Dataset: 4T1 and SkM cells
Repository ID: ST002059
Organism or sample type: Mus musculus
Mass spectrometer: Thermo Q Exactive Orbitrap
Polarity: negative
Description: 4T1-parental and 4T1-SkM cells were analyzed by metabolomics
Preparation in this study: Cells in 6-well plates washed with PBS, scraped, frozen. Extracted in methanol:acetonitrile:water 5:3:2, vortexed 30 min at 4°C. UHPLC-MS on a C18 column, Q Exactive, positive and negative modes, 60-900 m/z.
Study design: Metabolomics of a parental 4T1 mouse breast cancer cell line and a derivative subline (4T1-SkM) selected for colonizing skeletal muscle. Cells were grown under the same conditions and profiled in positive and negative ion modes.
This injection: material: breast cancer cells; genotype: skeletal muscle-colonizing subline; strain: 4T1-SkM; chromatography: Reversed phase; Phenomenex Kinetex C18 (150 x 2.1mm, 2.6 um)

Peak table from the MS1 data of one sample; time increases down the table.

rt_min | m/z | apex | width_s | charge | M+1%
0.81 | 130.878 | 2.5e4 | 5 | - | -
0.81 | 294.825 | 2.4e4 | 6 | - | -
0.81 | 372.841 | 2.2e4 | 4 | - | -
0.81 | 198.917 | 2.0e4 | 7 | - | -
0.81 | 346.817 | 1.9e4 | 3 | - | -
0.81 | 274.840 | 1.8e4 | 4 | - | -
0.81 | 332.798 | 1.6e4 | 4 | - | -
0.81 | 190.861 | 1.6e4 | 23 | - | -
0.81 | 362.812 | 1.6e4 | 4 | - | -
0.81 | 282.872 | 1.6e4 | 4 | - | -
0.81 | 189.881 | 1.4e4 | 11 | - | -
0.81 | 168.831 | 1.4e4 | 4 | - | -
0.81 | 215.032 | 1.3e4 | 7 | - | -
0.81 | 360.815 | 1.3e4 | 4 | - | -
0.81 | 401.876 | 1.3e4 | 8 | - | -
0.81 | 264.903 | 1.3e4 | 12 | - | -
0.81 | 350.786 | 1.2e4 | 3 | - | -
0.81 | 272.795 | 1.2e4 | 3 | - | -
0.81 | 107.043 | 1.1e4 | 4 | - | -
0.81 | 110.898 | 1.1e4 | 5 | - | -
0.81 | 232.897 | 1.1e4 | 3 | - | -
0.81 | 366.805 | 1.1e4 | 3 | - | -
0.81 | 414.805 | 1.1e4 | 3 | - | -
0.81 | 292.900 | 1.1e4 | 5 | - | -
0.81 | 304.833 | 1.0e4 | 4 | - | -
0.81 | 132.056 | 9.2e3 | 3 | - | -
0.81 | 410.742 | 8.9e3 | 3 | - | -
0.81 | 326.837 | 8.4e3 | 5 | - | -
0.82 | 214.883 | 7.3e4 | 6 | - | -
0.82 | 270.846 | 5.6e4 | 5 | - | -
0.82 | 272.843 | 5.0e4 | 6 | - | -
0.82 | 210.842 | 3.6e4 | 6 | - | -
0.82 | 276.833 | 3.5e4 | 7 | - | -
0.82 | 304.853 | 2.6e4 | 8 | - | -
0.82 | 208.845 | 2.4e4 | 6 | - | -
0.82 | 328.804 | 2.3e4 | 4 | - | -
0.82 | 333.889 | 1.9e4 | 5 | - | -
0.82 | 138.914 | 1.5e4 | 5 | - | -
0.82 | 186.886 | 1.5e4 | 7 | - | -
0.82 | 388.760 | 1.4e4 | 3 | - | -
0.82 | 392.802 | 1.3e4 | 4 | - | -
0.82 | 344.820 | 1.3e4 | 3 | - | -
0.82 | 378.894 | 1.3e4 | 4 | - | -
0.82 | 390.804 | 1.2e4 | 4 | - | -
0.82 | 368.801 | 1.2e4 | 3 | - | -
0.82 | 312.903 | 1.2e4 | 4 | - | -
0.82 | 324.841 | 1.2e4 | 7 | - | -
0.82 | 340.830 | 1.1e4 | 2 | - | -
0.82 | 300.885 | 1.1e4 | 3 | - | -
0.82 | 456.910 | 1.0e4 | 5 | - | -
0.82 | 242.918 | 1.0e4 | 4 | - | -
0.82 | 326.760 | 1.0e4 | 2 | - | -
0.82 | 294.804 | 9.0e3 | 2 | - | -
0.82 | 338.833 | 8.7e3 | 3 | - | -
0.82 | 252.905 | 8.6e3 | 4 | - | -
0.83 | 257.851 | 1.8e4 | 7 | - | -
0.83 | 222.868 | 1.5e4 | 4 | - | -
0.84 | 274.887 | 6.7e4 | 6 | - | -
0.84 | 280.874 | 2.2e4 | 6 | - | -
0.84 | 276.884 | 2.0e4 | 6 | - | -
0.84 | 334.843 | 2.0e4 | 4 | - | -
0.84 | 280.827 | 2.0e4 | 4 | - | -
0.84 | 212.839 | 1.8e4 | 4 | - | -
0.84 | 174.886 | 1.8e4 | 6 | - | -
0.84 | 168.990 | 1.7e4 | 6 | - | -
0.84 | 310.906 | 1.7e4 | 6 | - | -
0.84 | 187.884 | 1.7e4 | 5 | - | -
0.84 | 256.854 | 1.7e4 | 7 | - | -
0.84 | 184.959 | 1.5e4 | 6 | - | -
0.84 | 195.810 | 1.5e4 | 4 | - | -
0.84 | 352.783 | 1.3e4 | 3 | - | -
0.84 | 410.907 | 1.2e4 | 11 | - | -
0.84 | 188.883 | 1.2e4 | 3 | - | -
0.84 | 247.822 | 1.1e4 | 4 | - | -
0.84 | 430.800 | 1.0e4 | 3 | - | -
0.84 | 268.942 | 9.8e3 | 4 | - | -
0.84 | 159.868 | 9.4e3 | 3 | - | -
0.84 | 314.906 | 8.1e3 | 4 | - | -
0.84 | 136.917 | 4.8e4 | 7 | - | -
0.84 | 184.985 | 4.3e4 | 7 | - | -
0.84 | 134.942 | 4.2e4 | 7 | - | -
0.84 | 188.865 | 3.5e4 | 8 | - | -
0.84 | 209.004 | 2.3e4 | 11 | - | -
0.84 | 118.968 | 2.2e4 | 12 | - | -
0.84 | 276.992 | 1.7e4 | 11 | - | -
0.84 | 170.901 | 1.5e4 | 5 | - | -
0.84 | 342.875 | 1.4e4 | 5 | - | -
0.84 | 332.891 | 1.2e4 | 12 | - | -
0.84 | 254.944 | 1.2e4 | 9 | - | -
0.84 | 199.910 | 1.2e4 | 17 | - | -
0.84 | 199.804 | 1.1e4 | 3 | - | -
0.84 | 135.894 | 1.1e4 | 5 | - | -
0.84 | 225.061 | 8.8e3 | 4 | - | -
0.84 | 119.946 | 8.6e3 | 12 | - | -
0.84 | 225.840 | 8.0e3 | 3 | - | -
0.85 | 194.946 | 5.4e4 | 7 | - | -
0.85 | 157.871 | 1.3e4 | 15 | - | -
0.85 | 318.512 | 8.6e3 | 3 | - | -
0.86 | 442.017 | 9.5e3 | 4 | - | -
0.89 | 267.099 | 3.1e4 | 2 | - | -
